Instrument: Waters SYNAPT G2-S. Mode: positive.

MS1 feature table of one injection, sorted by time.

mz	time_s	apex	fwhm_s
150.092	279	1.4e3	5
168.102	279	5.6e2	6
206.050	279	3.7e2	4
285.076	280	2.1e3	6
461.108	280	5.3e2	5
138.964	280	4.1e2	10
116.976	281	1.7e3	103
232.181	281	1.2e3	6
253.177	281	9.2e2	6
447.090	281	6.1e2	6
276.170	281	5.6e2	6
204.950	281	4.3e2	70
102.013	282	2.0e3	147
467.095	282	1.1e3	5
411.158	282	3.8e2	9
179.990	282	3.5e2	19
222.110	283	4.9e2	4
256.154	283	3.5e2	8
362.165	283	3.5e2	13
200.128	284	3.1e3	5
399.162	284	6.5e2	6
201.149	284	5.3e2	4
147.117	284	4.0e2	7
298.107	284	3.9e2	8
409.179	284	3.8e2	4
314.138	284	3.6e2	4
175.148	284	3.6e2	8
192.047	285	4.5e2	4
239.059	288	1.3e3	5
260.075	288	4.0e2	5
253.155	289	1.1e3	4
285.103	289	8.9e2	5
287.055	289	7.4e2	5
238.074	289	5.8e2	4
125.096	289	5.5e2	12
345.135	289	5.3e2	8
223.095	289	4.3e2	5
327.123	290	1.5e3	6
249.147	290	9.1e2	9
106.992	291	5.7e2	37
267.157	292	1.4e3	6
149.060	292	1.3e3	5
233.081	292	5.3e2	4
145.030	294	1.5e3	61
103.009	294	1.5e3	103
267.135	294	5.2e2	7
289.108	294	3.8e2	8
374.254	295	7.1e3	6
159.957	295	6.2e2	18
482.168	295	4.3e2	4
475.124	296	8.7e2	6
299.093	296	7.0e2	5
190.946	296	4.8e2	13
309.131	296	4.3e2	9
141.959	297	7.2e2	84
228.160	297	4.6e2	4
144.035	299	6.5e2	36
286.201	299	4.4e2	6
417.156	300	1.5e3	5
164.107	300	1.3e3	6
441.203	300	5.7e2	5
121.019	300	5.3e2	23
182.118	300	5.3e2	6
473.231	301	1.2e3	5
150.092	301	1.1e3	5
144.992	301	8.7e2	57
463.183	301	7.1e2	6
232.095	301	6.9e2	4
263.166	301	4.2e2	5
411.163	302	9.7e2	4
194.118	302	8.5e2	5
153.055	302	7.5e2	5
130.066	302	4.6e2	6
104.009	302	3.8e2	12
200.128	303	4.0e3	5
445.204	303	2.5e3	4
440.249	303	2.0e3	5
251.162	303	1.7e3	6
194.954	303	5.3e2	12
107.050	303	4.2e2	4
461.171	303	4.2e2	6
191.106	303	4.0e2	6
298.107	303	3.9e2	4
209.117	304	1.2e3	9
125.097	304	8.3e2	5
295.101	304	8.3e2	5
190.944	304	5.8e2	36
238.075	304	5.5e2	3
166.959	305	6.2e2	40
252.124	305	3.5e2	6
267.157	307	1.2e3	4
237.149	307	1.1e3	5
241.075	308	2.2e3	8
225.110	308	2.1e3	8
130.008	308	1.1e3	121
219.138	308	7.6e2	9
287.118	309	2.4e3	8
429.207	309	1.4e3	6
273.092	309	1.4e3	6
443.195	309	1.3e3	4
